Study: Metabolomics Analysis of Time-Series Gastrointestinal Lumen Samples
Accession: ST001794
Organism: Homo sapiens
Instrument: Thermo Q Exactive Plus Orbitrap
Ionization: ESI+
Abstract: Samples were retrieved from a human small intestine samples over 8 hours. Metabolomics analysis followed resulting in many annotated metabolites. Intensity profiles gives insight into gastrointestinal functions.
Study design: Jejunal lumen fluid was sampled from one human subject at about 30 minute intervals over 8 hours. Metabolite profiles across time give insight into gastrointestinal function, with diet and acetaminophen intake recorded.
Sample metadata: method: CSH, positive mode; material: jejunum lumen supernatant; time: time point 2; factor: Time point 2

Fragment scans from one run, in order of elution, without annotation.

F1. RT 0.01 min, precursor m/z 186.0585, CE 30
93.0576	0.9
106.0655	5.8
168.0482	2.0
186.0587	100.0

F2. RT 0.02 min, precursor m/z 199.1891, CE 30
74.0966	0.9
199.1894	100.0

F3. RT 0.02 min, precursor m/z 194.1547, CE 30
98.0604	1.0
135.0444	6.5
194.1546	100.0

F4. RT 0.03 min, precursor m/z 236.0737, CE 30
89.0605	5.6
97.0441	6.4
101.1406	5.7
104.0708	45.6
141.0012	25.1
200.9416	11.1
219.0484	100.0
236.0718	8.9

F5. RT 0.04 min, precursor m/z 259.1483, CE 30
107.5947	95.4
109.6784	85.3
201.7845	100.0
209.2859	89.6

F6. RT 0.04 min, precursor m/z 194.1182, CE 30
98.0602	7.0
135.0444	41.3
194.1201	100.0

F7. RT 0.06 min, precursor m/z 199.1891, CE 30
74.0964	1.0
199.1893	100.0

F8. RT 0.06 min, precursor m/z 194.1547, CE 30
98.0603	1.2
135.0445	6.2
194.1545	100.0

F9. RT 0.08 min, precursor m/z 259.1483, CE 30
107.9952	80.2
146.0552	100.0
185.7942	88.8
202.1641	82.2

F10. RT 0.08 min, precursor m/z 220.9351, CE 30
90.9769	100.0

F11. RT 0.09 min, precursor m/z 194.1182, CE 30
98.0602	5.3
135.0444	36.9
194.1197	100.0

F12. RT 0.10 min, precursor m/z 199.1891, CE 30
74.0965	0.8
199.1893	100.0

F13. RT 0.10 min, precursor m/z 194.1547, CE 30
98.0603	0.8
135.0444	6.4
194.1545	100.0

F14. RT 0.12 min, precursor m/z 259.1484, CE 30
83.2438	70.0
100.7486	66.6
201.7370	100.0

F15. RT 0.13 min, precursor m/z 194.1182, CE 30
135.0446	36.2
194.1198	100.0

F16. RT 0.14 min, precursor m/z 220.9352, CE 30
90.9769	100.0

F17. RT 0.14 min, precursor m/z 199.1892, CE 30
74.0966	1.3
199.1893	100.0

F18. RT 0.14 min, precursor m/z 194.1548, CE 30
98.0601	1.0
135.0445	6.6
194.1545	100.0

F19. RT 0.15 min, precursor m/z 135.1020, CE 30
73.0652	100.0

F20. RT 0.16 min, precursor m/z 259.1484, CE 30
71.1838	60.8
76.3347	53.5
79.9224	69.7
88.5501	62.0
187.4234	58.2
202.3005	100.0
250.9862	53.7

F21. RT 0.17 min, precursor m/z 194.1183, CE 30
98.0604	5.1
135.0444	34.2
194.1200	100.0

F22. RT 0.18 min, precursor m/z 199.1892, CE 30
74.0966	1.0
199.1893	100.0

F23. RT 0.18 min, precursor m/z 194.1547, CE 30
98.0602	1.0
135.0444	7.0
194.1545	100.0

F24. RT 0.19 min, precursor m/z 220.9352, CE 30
90.9769	100.0

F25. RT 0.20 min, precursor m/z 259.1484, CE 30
136.4764	72.8
167.3572	69.7
201.5184	100.0
226.3263	90.8
226.6816	76.8
234.4249	75.7

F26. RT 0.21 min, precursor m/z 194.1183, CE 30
98.0601	5.5
135.0444	35.8
194.1203	100.0

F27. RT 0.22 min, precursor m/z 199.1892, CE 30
74.0967	1.2
199.1894	100.0

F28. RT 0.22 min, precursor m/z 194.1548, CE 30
98.0601	0.8
135.0445	7.1
194.1546	100.0

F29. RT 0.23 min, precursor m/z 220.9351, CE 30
90.9770	100.0

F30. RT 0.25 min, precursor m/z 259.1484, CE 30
76.1174	68.9
97.8826	70.6
103.6957	68.2
135.0798	63.6
181.5179	66.7
202.5204	100.0
245.6927	66.3

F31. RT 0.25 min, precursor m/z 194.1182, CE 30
135.0445	37.3
194.1199	100.0

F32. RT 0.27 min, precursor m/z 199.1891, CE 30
74.0966	1.1
199.1893	100.0

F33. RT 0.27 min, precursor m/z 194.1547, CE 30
98.0603	1.0
135.0445	7.2
194.1545	100.0

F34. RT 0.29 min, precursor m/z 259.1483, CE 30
70.2661	88.1
79.1518	81.8
85.2474	94.1
147.0630	85.9
150.3708	100.0
157.5171	87.9

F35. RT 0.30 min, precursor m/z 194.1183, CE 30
98.0605	4.3
135.0445	40.2
194.1203	100.0

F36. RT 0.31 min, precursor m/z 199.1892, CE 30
74.0966	1.1
199.1893	100.0

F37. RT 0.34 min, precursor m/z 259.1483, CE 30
95.1497	80.3
113.7445	76.8
142.9646	73.1
201.7798	100.0

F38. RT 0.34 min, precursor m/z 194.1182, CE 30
98.0604	6.3
135.0444	39.2
194.1197	100.0

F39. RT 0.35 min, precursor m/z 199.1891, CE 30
74.0965	1.0
199.1893	100.0

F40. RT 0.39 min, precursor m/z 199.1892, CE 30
74.0966	1.3
199.1893	100.0

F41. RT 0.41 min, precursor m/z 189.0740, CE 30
86.0960	1.6
147.0635	1.3
157.0649	1.4
189.0740	100.0

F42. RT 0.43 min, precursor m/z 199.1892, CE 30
74.0965	0.9
86.0966	0.9
100.0762	1.4
182.1555	1.0
199.1894	100.0

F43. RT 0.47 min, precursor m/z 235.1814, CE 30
86.0967	100.0
235.1814	36.8

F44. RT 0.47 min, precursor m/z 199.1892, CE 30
74.0967	1.1
84.0892	0.7
100.0760	0.7
139.1125	1.6
199.1894	100.0

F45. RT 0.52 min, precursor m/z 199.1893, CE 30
74.0966	1.2
83.0857	0.8
97.0653	0.7
199.1894	100.0

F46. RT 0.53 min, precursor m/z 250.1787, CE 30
250.1786	100.0
250.2231	0.9

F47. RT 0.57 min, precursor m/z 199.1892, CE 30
74.0966	0.8
199.1893	100.0

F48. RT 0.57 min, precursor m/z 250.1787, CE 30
250.1786	100.0

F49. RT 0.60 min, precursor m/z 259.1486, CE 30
200.9745	100.0
223.2814	60.0
229.9913	50.1
240.0660	60.5

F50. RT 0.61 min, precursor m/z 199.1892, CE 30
74.0966	1.1
83.0858	0.7
199.1894	100.0

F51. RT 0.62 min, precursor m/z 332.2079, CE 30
113.0598	75.1
192.9470	91.5
201.0273	100.0
267.0645	86.7

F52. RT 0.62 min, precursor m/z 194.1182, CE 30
98.0604	6.0
135.0445	36.0
194.1199	100.0

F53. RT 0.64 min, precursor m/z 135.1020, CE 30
73.0651	100.0

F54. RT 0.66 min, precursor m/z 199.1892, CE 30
74.0967	1.2
199.1893	100.0

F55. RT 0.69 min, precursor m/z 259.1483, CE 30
132.4252	53.3
199.4557	81.6
200.9743	100.0

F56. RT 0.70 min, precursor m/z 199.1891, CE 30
74.0966	0.8
199.1893	100.0

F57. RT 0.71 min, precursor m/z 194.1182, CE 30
98.0602	6.5
135.0445	35.4
194.1199	100.0

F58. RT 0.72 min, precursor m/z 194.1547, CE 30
98.0603	1.1
135.0446	6.1
194.1546	100.0

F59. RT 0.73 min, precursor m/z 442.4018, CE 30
102.1280	100.0

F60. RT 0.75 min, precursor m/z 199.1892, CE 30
74.0965	0.9
100.0759	0.8
199.1893	100.0

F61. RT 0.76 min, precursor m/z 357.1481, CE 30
90.9769	6.2
220.9355	1.6
226.9250	1.4
320.0756	1.1
357.1482	100.0

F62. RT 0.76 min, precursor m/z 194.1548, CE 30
84.0447	0.5
98.0602	1.1
135.0444	6.3
194.1545	100.0

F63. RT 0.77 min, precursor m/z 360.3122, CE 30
79.6431	100.0
97.7265	93.6
168.9754	94.6

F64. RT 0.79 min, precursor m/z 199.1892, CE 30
74.0965	1.3
199.1893	100.0

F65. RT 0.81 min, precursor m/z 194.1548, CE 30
135.0445	6.1
194.1546	100.0

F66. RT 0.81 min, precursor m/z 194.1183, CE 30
98.0596	4.5
135.0444	38.4
194.1199	100.0

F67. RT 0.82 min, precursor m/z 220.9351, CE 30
90.9769	100.0

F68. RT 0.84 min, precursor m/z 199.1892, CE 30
74.0965	1.2
100.0758	0.7
199.1893	100.0

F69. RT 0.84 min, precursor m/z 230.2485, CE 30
212.2377	2.7
230.2488	100.0

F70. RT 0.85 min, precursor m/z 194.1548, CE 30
98.0600	1.0
135.0445	5.9
194.1546	100.0

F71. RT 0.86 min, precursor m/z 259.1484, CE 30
188.9924	82.0
200.9758	100.0
235.1367	88.6

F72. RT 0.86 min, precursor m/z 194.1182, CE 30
98.0600	6.0
135.0445	36.8
194.1201	100.0

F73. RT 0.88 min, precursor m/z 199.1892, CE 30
74.0966	1.0
199.1893	100.0

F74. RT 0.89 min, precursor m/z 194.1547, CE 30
98.0602	1.3
135.0444	6.8
194.1546	100.0

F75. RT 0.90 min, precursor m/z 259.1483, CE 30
133.4409	59.3
200.9763	100.0

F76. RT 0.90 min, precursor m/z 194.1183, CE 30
98.0602	6.4
135.0445	38.4
194.1202	100.0

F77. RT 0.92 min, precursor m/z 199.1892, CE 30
74.0964	1.0
199.1893	100.0

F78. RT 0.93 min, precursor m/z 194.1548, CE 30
98.0604	1.2
135.0445	5.6
194.1546	100.0

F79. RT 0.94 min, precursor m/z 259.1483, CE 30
71.9595	53.4
86.9221	63.6
101.1195	63.9
200.9762	100.0

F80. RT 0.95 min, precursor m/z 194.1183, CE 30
98.0603	5.8
135.0445	34.0
194.1199	100.0

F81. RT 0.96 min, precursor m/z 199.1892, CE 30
74.0966	1.3
199.1893	100.0

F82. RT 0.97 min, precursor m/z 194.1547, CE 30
98.0601	1.0
135.0445	6.5
194.1545	100.0

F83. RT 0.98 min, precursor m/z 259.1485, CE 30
200.8571	65.8
200.8756	100.0
200.9747	79.8

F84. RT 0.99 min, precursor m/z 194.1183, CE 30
135.0445	38.6
194.1199	100.0

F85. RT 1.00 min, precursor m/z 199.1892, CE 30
74.0965	1.0
83.0856	0.6
199.1894	100.0

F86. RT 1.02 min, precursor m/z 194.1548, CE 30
98.0602	1.1
135.0446	5.4
194.1546	100.0

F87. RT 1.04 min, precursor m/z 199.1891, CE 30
74.0965	0.8
199.1893	100.0

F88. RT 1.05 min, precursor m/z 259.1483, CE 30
79.6596	93.4
186.5708	100.0

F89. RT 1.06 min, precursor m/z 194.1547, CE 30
98.0602	1.1
135.0445	6.7
194.1546	100.0

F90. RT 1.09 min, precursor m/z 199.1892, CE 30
74.0966	1.2
199.1893	100.0

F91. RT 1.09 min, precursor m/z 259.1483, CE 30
72.4894	70.4
90.5899	60.7
96.9550	74.1
189.5602	68.0
200.9742	100.0
